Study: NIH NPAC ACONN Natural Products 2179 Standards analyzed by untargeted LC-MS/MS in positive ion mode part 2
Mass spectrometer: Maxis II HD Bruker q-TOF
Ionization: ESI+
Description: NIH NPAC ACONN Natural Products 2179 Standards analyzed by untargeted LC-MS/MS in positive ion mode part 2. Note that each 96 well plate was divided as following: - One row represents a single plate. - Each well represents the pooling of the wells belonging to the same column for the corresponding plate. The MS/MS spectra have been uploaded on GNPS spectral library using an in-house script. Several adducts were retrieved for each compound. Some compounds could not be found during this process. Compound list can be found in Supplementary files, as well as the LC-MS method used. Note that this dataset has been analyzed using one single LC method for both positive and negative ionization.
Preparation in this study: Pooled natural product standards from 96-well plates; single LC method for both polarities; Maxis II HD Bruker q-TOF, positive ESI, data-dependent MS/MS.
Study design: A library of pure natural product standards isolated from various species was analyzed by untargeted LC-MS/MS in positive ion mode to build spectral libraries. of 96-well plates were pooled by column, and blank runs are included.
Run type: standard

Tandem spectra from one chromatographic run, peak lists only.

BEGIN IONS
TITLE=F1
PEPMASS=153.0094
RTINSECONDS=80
72.937 6
78.998 43
79.021 18
90.980 20
91.946 6
97.008 100
102.981 7
104.996 10
110.018 7
114.991 8
118.018 18
122.968 8
123.009 26
125.007 7
126.999 7
139.000 14
140.978 28
141.016 32
END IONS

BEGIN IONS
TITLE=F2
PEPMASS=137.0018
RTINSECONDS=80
76.996 5
77.989 17
86.002 20
86.992 50
95.009 100
95.998 30
99.006 9
99.998 5
104.014 25
108.969 4
116.005 6
END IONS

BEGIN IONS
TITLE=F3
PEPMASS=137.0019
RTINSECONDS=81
76.997 5
77.984 25
78.010 4
86.004 33
86.992 100
87.929 9
87.999 6
89.940 5
95.008 82
95.108 6
96.000 53
97.003 5
100.939 5
104.013 19
116.005 7
END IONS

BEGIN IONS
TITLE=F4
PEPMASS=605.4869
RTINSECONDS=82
137.925 10
152.948 32
155.934 22
168.963 10
170.959 100
171.956 6
172.956 8
173.943 9
188.970 14
247.932 11
321.936 8
407.888 8
536.488 8
545.490 83
545.989 27
565.960 8
566.487 14
575.498 15
END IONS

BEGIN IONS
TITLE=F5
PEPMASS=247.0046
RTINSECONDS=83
90.903 16
108.916 9
125.002 23
125.974 5
140.996 19
143.012 31
143.983 25
153.894 14
159.008 100
168.916 23
168.993 45
171.905 40
172.913 9
173.903 6
186.928 46
187.003 73
189.917 6
204.944 14
END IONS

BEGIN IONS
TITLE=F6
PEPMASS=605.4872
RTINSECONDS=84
152.948 80
155.932 16
170.958 100
185.946 8
188.969 18
247.932 17
321.932 13
535.482 9
536.491 10
545.489 93
545.958 8
545.997 19
546.493 12
557.003 8
565.966 17
566.488 8
575.492 11
575.999 10
END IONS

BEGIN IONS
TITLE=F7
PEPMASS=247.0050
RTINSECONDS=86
90.900 10
107.961 6
108.914 9
125.001 32
125.974 5
126.927 7
140.995 20
143.013 60
143.983 35
153.893 20
159.007 100
168.917 17
168.991 29
171.904 49
173.901 8
179.047 5
186.927 56
187.003 72
END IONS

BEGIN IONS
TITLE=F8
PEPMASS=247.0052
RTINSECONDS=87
90.903 22
108.917 8
125.001 32
126.925 7
140.993 5
143.012 32
143.983 30
153.896 11
159.008 100
168.918 25
168.993 25
171.903 39
173.904 5
186.928 57
187.003 58
189.916 6
191.931 5
204.941 5
END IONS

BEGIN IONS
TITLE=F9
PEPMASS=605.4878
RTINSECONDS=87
137.924 26
144.985 11
152.947 85
154.941 15
155.936 32
170.958 100
173.945 10
188.969 23
247.931 12
248.913 10
536.478 12
544.488 14
545.485 88
545.990 13
546.480 21
565.950 15
566.488 16
575.486 31
END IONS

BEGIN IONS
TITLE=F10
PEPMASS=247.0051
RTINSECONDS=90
90.903 14
108.914 10
125.001 19
140.995 28
143.013 58
143.983 60
153.894 21
159.007 83
160.013 12
166.993 7
168.917 32
168.993 32
171.903 44
177.016 6
186.927 40
187.001 100
189.915 15
204.947 7
END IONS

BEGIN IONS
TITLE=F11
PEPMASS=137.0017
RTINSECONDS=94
72.937 4
77.986 16
79.019 4
85.947 5
86.004 41
86.991 53
87.069 5
87.997 4
95.009 100
95.998 55
104.013 54
106.956 7
116.007 14
125.011 7
END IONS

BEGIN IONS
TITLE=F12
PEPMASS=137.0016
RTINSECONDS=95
76.998 6
77.989 21
80.041 6
86.004 46
86.991 68
87.036 6
87.929 12
87.998 5
95.010 100
95.998 49
96.031 7
97.003 32
100.875 7
102.001 8
104.013 40
116.005 27
118.919 6
125.013 25
END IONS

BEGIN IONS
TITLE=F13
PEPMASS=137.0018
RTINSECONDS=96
76.997 5
77.989 24
78.994 6
86.002 34
86.993 63
95.009 100
96.000 34
97.004 14
104.016 49
108.009 6
116.005 12
END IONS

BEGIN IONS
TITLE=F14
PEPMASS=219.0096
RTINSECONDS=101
92.057 11
97.007 6
99.003 8
122.987 6
132.008 5
140.979 5
140.996 14
141.987 8
143.928 4
143.984 22
158.952 9
159.007 100
161.990 4
END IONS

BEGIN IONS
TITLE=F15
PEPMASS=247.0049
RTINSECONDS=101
78.996 7
90.903 16
99.005 8
108.915 7
125.002 22
126.921 8
140.996 25
143.012 72
143.979 13
153.894 26
159.007 100
168.917 28
168.993 28
171.906 52
186.929 61
187.000 77
189.914 28
204.936 9
END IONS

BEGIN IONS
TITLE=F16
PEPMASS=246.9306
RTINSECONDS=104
90.903 14
108.914 17
109.976 6
125.001 18
125.974 9
126.924 5
140.996 10
143.011 47
143.983 48
153.893 31
159.009 100
168.918 21
168.992 28
171.905 52
171.976 5
186.928 58
187.001 36
189.915 14
END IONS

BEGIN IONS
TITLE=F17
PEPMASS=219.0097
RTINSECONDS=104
89.994 6
99.004 5
125.972 18
140.999 15
143.926 5
143.983 31
145.979 7
158.954 6
159.007 100
160.076 6
176.972 6
192.992 5
219.007 12
END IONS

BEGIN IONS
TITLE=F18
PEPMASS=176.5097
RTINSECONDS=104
76.998 7
86.003 35
86.993 10
95.009 100
96.001 15
104.014 46
105.014 5
116.006 31
116.999 5
125.011 14
146.009 17
END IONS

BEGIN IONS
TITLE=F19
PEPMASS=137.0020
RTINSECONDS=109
71.928 5
76.997 14
77.988 26
86.002 12
86.993 100
90.947 5
95.009 75
95.055 5
95.999 83
97.003 9
104.016 41
116.005 21
120.964 6
END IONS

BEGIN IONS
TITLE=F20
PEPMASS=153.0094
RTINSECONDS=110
78.996 49
79.019 12
97.007 100
104.996 28
105.106 10
106.976 16
107.983 10
108.988 14
109.012 23
110.023 16
120.989 10
122.972 15
123.008 15
132.013 20
139.004 14
140.980 36
141.016 41
141.984 11
END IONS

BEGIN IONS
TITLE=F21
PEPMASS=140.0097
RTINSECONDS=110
78.034 8
78.997 35
79.027 13
80.992 11
82.996 12
97.006 84
99.003 100
101.005 8
107.963 11
108.966 11
108.996 11
111.005 11
117.013 14
118.135 8
119.013 10
122.952 7
124.965 17
131.994 13
END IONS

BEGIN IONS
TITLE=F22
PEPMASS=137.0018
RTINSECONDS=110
77.987 21
86.003 30
86.935 4
86.992 67
87.999 7
95.009 100
96.000 71
97.006 10
99.005 13
99.040 5
102.951 5
104.014 34
107.002 6
108.012 4
116.005 27
125.009 8
END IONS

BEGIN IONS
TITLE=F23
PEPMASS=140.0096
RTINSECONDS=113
78.997 18
80.993 24
86.991 13
88.992 12
95.960 9
97.007 100
99.004 36
102.000 27
106.960 19
108.971 18
110.009 16
117.004 24
120.935 9
124.965 24
125.971 17
126.991 21
129.002 9
134.962 13
END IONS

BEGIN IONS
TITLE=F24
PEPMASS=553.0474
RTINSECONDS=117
134.959 8
150.951 11
152.967 12
158.974 9
163.041 14
168.962 16
176.985 7
192.962 13
204.961 9
222.972 8
234.989 16
252.981 18
284.988 8
294.994 100
295.997 8
312.983 11
330.995 22
397.024 23
END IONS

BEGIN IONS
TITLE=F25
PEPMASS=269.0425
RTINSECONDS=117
97.024 17
98.976 41
110.972 32
146.946 30
152.989 20
172.993 19
207.020 29
209.015 33
210.021 18
219.012 52
226.023 24
227.020 21
228.027 20
237.004 27
237.022 30
241.037 19
255.018 100
257.034 23
END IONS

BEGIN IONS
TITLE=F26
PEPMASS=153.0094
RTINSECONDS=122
72.937 8
78.996 19
88.993 11
90.981 5
97.007 100
101.014 7
104.958 5
104.994 12
109.010 6
110.019 13
123.008 14
124.987 10
127.942 4
132.015 12
140.978 20
141.016 21
141.988 16
END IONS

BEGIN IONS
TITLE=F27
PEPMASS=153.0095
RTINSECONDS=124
78.996 44
97.007 100
101.013 36
105.000 7
108.991 18
109.012 30
110.019 22
114.006 8
115.011 10
118.017 28
120.992 8
123.009 45
132.017 7
133.935 7
139.006 20
140.980 31
141.016 27
143.965 7
END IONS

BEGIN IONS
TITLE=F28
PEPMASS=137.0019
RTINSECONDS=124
71.010 4
77.986 14
86.004 35
86.993 100
87.998 9
95.009 76
96.000 76
96.987 4
99.007 11
104.014 42
105.021 6
116.006 24
116.996 7
120.964 6
125.012 17
END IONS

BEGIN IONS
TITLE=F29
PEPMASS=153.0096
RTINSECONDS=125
78.998 35
79.017 10
90.945 16
97.007 100
104.996 10
108.990 20
109.011 25
110.017 10
115.016 6
118.018 12
122.972 14
123.008 44
132.014 11
139.004 7
140.979 27
141.016 24
141.984 18
150.961 8
END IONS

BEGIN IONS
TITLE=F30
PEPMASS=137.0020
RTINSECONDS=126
73.980 6
77.986 33
83.023 5
86.003 27
86.971 10
86.992 77
88.001 5
95.009 100
95.999 81
97.002 11
102.950 5
104.014 40
109.987 5
116.005 16
125.009 8
END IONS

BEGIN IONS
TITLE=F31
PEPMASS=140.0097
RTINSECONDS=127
78.958 9
78.998 19
80.993 16
90.969 9
95.008 18
97.008 100
99.002 83
101.006 9
101.992 11
106.950 12
106.991 11
108.968 20
110.011 29
115.018 9
117.012 10
122.985 9
124.966 24
125.001 9
END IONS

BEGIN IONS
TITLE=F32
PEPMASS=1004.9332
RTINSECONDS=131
219.017 5
237.030 10
244.061 7
265.083 11
348.134 100
349.136 14
385.121 13
403.128 4
END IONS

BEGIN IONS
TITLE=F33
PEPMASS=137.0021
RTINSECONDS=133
77.988 29
86.003 44
86.993 89
87.926 4
87.996 7
94.985 4
95.009 100
95.999 60
96.090 5
97.006 10
99.006 5
104.014 51
116.006 38
120.960 5
125.012 11
END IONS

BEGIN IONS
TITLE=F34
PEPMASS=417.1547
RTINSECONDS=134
119.088 5
123.043 10
134.103 5
153.056 8
157.034 4
167.071 100
168.073 8
173.059 10
181.050 16
329.211 5
387.157 6
END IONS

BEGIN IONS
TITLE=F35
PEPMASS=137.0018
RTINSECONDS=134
76.998 9
77.987 35
78.977 7
85.046 6
86.003 20
86.993 87
87.998 6
90.947 5
93.958 5
95.009 100
95.998 80
97.003 17
99.006 6
104.015 85
105.002 8
116.007 18
118.948 5
125.011 15
END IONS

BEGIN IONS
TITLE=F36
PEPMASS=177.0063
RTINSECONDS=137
76.997 6
77.989 8
86.003 29
86.994 18
87.997 8
95.009 100
96.007 30
97.002 17
104.015 62
105.012 18
107.001 8
108.996 7
116.006 34
117.004 17
125.011 15
127.004 4
146.010 9
147.006 11
END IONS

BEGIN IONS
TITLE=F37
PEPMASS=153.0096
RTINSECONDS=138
72.921 10
78.995 57
90.978 19
97.007 89
101.013 100
104.995 30
108.985 11
109.011 18
110.018 58
114.994 9
118.017 57
122.970 19
123.006 46
132.014 26
140.977 17
141.017 29
141.986 14
143.017 10
END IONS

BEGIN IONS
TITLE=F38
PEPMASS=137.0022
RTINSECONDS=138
76.992 5
77.989 34
78.013 4
86.001 29
86.993 93
87.929 5
91.984 4
95.009 100
95.998 94
97.000 8
99.007 9
101.110 5
102.954 7
104.014 40
105.010 8
116.005 26
116.995 8
124.021 4
END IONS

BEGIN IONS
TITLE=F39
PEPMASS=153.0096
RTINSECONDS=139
76.965 8
78.997 30
90.948 12
97.009 100
101.014 53
102.010 8
104.994 21
107.944 11
109.011 32
110.017 9
118.016 36
123.009 26
139.001 34
140.979 69
141.015 43
141.988 11
142.018 9
150.959 8
END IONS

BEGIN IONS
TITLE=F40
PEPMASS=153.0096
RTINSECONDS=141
90.978 14
97.008 100
100.006 10
101.012 16
104.960 12
104.995 37
108.960 22
108.990 30
109.012 29
110.018 40
111.009 10
118.018 17
122.962 9
123.011 53
138.999 41
140.980 36
141.015 67
141.986 21
END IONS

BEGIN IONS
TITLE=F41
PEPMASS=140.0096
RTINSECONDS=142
78.996 41
81.000 10
88.962 9
88.992 8
97.008 76
98.008 23
99.004 100
109.001 11
110.006 12
117.012 10
118.014 9
119.014 10
122.985 13
124.967 44
125.957 11
126.964 9
126.983 20
131.997 11
END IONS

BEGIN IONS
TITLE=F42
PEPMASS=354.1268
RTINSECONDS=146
93.070 22
98.974 100
105.070 23
116.988 45
119.018 36
119.085 34
134.996 56
145.103 30
153.007 40
158.999 58
165.009 21
176.991 40
177.003 38
185.104 22
194.999 45
237.010 39
276.110 25
285.114 48
END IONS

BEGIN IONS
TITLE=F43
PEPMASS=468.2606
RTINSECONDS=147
105.072 4
131.084 4
136.062 86
137.065 5
468.263 100
END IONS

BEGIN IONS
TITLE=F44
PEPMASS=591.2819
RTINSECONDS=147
79.021 100
93.070 15
105.070 32
117.070 16
119.085 25
133.101 19
215.114 17
257.152 24
271.169 21
275.162 14
277.187 21
285.186 35
287.202 15
297.157 17
297.185 29
305.209 22
315.196 26
317.212 27
END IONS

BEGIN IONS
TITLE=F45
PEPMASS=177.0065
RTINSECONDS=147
76.997 5
86.003 43
86.993 18
91.054 6
95.010 100
96.007 43
97.005 18
104.014 58
105.014 9
106.998 6
108.002 7
108.993 5
116.005 27
117.005 12
118.000 15
125.010 15
126.009 10
147.007 12
END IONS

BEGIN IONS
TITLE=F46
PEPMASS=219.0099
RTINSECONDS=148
97.007 10
99.004 8
110.984 7
140.994 9
143.984 34
145.986 6
152.972 9
158.955 7
159.007 100
161.994 7
219.011 6
END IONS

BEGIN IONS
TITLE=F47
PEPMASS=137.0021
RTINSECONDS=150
76.999 16
77.986 26
86.002 22
86.992 76
87.929 4
95.009 100
95.999 56
97.001 8
100.979 5
104.014 41
107.000 6
108.004 6
116.004 9
125.010 7
END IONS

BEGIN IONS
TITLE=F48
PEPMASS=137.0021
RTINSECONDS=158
72.939 4
76.998 18
77.987 11
86.004 19
86.993 100
87.999 10
95.009 71
95.998 76
97.003 11
102.954 8
104.014 50
107.992 11
108.006 11
116.007 25
125.010 12
END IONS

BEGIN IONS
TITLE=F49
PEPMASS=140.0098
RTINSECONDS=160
78.999 34
81.990 16
86.004 15
92.991 5
97.008 100
98.984 12
99.003 64
102.002 8
107.941 6
108.964 18
108.988 14
115.017 9
118.021 11
124.967 24
125.004 10
125.954 8
126.998 7
134.962 7
END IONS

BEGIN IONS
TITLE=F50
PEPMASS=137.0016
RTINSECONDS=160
76.996 8
77.987 43
86.003 10
86.993 93
87.020 5
87.928 9
88.000 9
95.009 77
95.999 100
96.994 4
101.996 4
104.015 73
107.991 12
116.007 6
118.009 5
119.919 4
120.964 7
125.011 10
END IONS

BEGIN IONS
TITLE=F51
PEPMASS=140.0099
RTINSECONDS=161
79.021 22
80.992 60
88.987 54
89.007 21
93.982 23
97.006 47
99.002 99
101.002 24
101.053 25
107.992 24
108.970 26
110.986 31
115.007 36
117.015 56
119.014 61
122.930 24
122.971 24
124.965 100
END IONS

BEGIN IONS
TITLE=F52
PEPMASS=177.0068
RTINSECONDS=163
76.996 5
77.989 4
86.002 31
86.992 14
95.009 100
96.005 31
97.005 8
104.013 41
105.013 8
116.006 20
117.004 17
118.002 5
125.011 11
126.008 7
138.002 8
146.009 10
END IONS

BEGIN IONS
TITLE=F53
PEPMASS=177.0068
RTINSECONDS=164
86.002 32
86.994 18
95.009 100
96.006 28
96.999 9
104.014 46
105.013 12
107.997 4
116.006 26
117.003 11
118.001 19
125.011 10
126.010 9
146.006 5
147.004 12
END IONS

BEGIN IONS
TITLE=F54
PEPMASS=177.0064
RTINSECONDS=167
76.996 6
77.990 9
86.003 25
86.995 15
87.998 11
95.009 100
96.006 24
97.002 6
104.014 50
105.013 12
108.994 5
116.006 25
117.003 11
118.000 9
125.012 6
146.007 7
147.006 8
END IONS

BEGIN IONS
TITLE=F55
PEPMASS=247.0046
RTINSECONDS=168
90.902 27
108.915 20
125.003 11
125.972 9
126.924 11
140.996 25
143.011 52
143.983 34
153.894 50
159.006 82
168.918 45
168.990 21
171.905 87
186.929 100
187.002 59
188.006 6
189.917 19
204.936 10
END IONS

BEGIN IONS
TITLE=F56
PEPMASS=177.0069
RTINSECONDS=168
76.997 8
86.003 37
86.996 17
95.009 100
96.004 31
97.004 6
104.015 52
105.012 11
116.005 22
117.005 21
118.002 10
118.996 5
125.012 6
126.009 8
138.002 4
146.010 8
147.007 12
156.985 4
END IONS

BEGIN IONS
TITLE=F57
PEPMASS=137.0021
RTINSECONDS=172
77.987 33
86.003 30
86.992 84
95.010 100
95.999 82
104.014 35
116.006 22
END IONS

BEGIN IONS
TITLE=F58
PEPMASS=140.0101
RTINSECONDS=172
80.985 38
88.989 31
89.993 24
90.991 27
97.008 100
98.981 17
99.003 62
107.008 22
113.020 22
117.014 40
118.990 23
124.965 50
127.993 13
137.951 21
END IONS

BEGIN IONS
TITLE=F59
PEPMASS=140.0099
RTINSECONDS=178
78.996 15
80.991 11
88.990 9
97.008 100
99.004 74
101.992 8
108.967 11
108.998 8
110.014 18
117.017 9
122.967 8
122.990 14
124.968 45
127.952 9
END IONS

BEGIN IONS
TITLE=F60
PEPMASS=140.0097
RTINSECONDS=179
78.996 12
80.992 31
88.991 9
93.895 14
93.980 7
97.007 100
99.003 42
101.991 13
110.012 14
111.957 7
117.012 11
118.995 10
124.943 12
124.965 27
124.983 13
125.975 12
127.949 9
128.996 6
END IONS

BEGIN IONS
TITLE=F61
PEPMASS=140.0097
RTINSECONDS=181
76.965 24
78.995 76
80.921 17
80.989 42
90.990 27
95.998 15
97.008 100
99.002 79
108.991 21
110.008 23
115.017 22
119.998 19
124.967 32
125.000 25
125.971 15
END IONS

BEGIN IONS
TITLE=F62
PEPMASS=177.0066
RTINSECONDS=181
76.998 9
77.987 5
86.003 35
87.000 17
95.009 100
96.006 27
97.002 6
104.015 52
105.011 9
107.001 6
108.997 4
116.006 31
117.004 17
118.000 5
118.994 4
125.011 19
126.010 8
147.006 14
END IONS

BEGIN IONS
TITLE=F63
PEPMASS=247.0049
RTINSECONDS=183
90.905 36
108.915 12
125.002 27
126.925 12
127.986 8
132.080 9
140.996 33
143.012 70
143.985 36
153.896 35
159.008 100
168.917 49
168.992 32
171.906 76
176.140 11
186.930 93
187.002 74
189.916 19
END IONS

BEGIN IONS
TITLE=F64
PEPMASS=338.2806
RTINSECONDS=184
70.065 2
97.076 4
101.949 6
116.072 7
119.962 3
125.108 5
142.085 10
154.134 6
166.134 7
217.977 2
226.156 38
227.161 3
338.281 100
END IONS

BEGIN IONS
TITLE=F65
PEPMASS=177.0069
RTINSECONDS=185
77.993 7
86.003 38
86.993 13
87.999 8
95.009 100
96.006 30
97.002 9
104.014 51
105.012 10
116.006 18
117.004 13
117.999 7
125.011 9
126.009 8
146.005 4
147.005 4
END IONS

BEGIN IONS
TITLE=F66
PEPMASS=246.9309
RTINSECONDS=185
90.903 31
99.003 8
108.913 7
125.000 23
125.972 7
140.996 25
143.013 36
143.986 29
153.894 32
159.006 100
168.915 29
168.991 23
171.905 55
171.979 7
186.928 63
187.003 54
189.915 12
204.939 5
END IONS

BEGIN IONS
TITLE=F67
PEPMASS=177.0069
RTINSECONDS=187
77.992 6
86.003 26
86.995 14
95.009 100
96.006 21
97.004 7
104.014 41
105.012 11
116.006 17
117.004 10
117.999 9
125.010 5
146.007 6
147.005 7
END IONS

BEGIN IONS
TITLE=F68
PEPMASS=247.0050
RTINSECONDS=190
90.903 15
92.901 6
108.914 12
109.977 8
125.002 18
126.926 11
141.000 15
143.012 51
143.983 32
153.895 21
159.007 100
168.917 26
168.991 45
171.904 57
173.904 7
186.928 82
187.001 90
189.917 27
END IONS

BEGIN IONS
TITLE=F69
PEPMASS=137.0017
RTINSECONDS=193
77.001 5
77.987 27
78.981 7
79.021 9
85.082 5
86.003 43
86.992 100
95.008 85
95.999 65
97.004 16
98.985 4
99.004 4
100.983 7
104.015 54
108.009 8
116.008 15
125.011 10
END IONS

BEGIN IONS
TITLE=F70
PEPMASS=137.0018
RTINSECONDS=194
77.987 18
86.003 23
86.993 75
87.928 5
87.999 11
95.010 100
95.998 91
97.004 5
104.015 60
105.003 5
116.006 15
END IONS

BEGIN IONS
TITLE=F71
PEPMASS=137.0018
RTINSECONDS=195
76.998 4
77.988 39
86.003 44
86.993 97
87.927 6
87.994 11
95.009 98
95.999 100
97.005 4
99.005 4
102.954 6
104.014 31
107.004 5
116.006 6
125.011 5
END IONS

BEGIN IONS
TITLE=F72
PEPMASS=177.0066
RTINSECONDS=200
76.997 5
77.987 6
86.003 29
86.995 17
87.997 6
91.054 6
95.009 100
96.007 23
97.002 10
104.014 49
105.014 10
116.005 15
117.003 12
125.010 7
147.006 7
END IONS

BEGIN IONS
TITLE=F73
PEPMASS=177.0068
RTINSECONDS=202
76.998 4
77.988 5
86.003 25
86.994 15
87.999 7
95.009 100
96.006 38
97.004 8
104.014 51
105.012 11
116.006 14
117.003 6
118.000 5
125.009 5
126.011 6
146.009 5
147.006 5
END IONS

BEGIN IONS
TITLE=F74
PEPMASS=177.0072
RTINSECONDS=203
76.997 7
86.003 33
86.994 15
87.996 6
95.009 100
96.005 28
97.005 10
104.014 37
105.013 12
107.997 5
116.005 19
117.004 15
118.000 6
125.012 12
126.009 10
END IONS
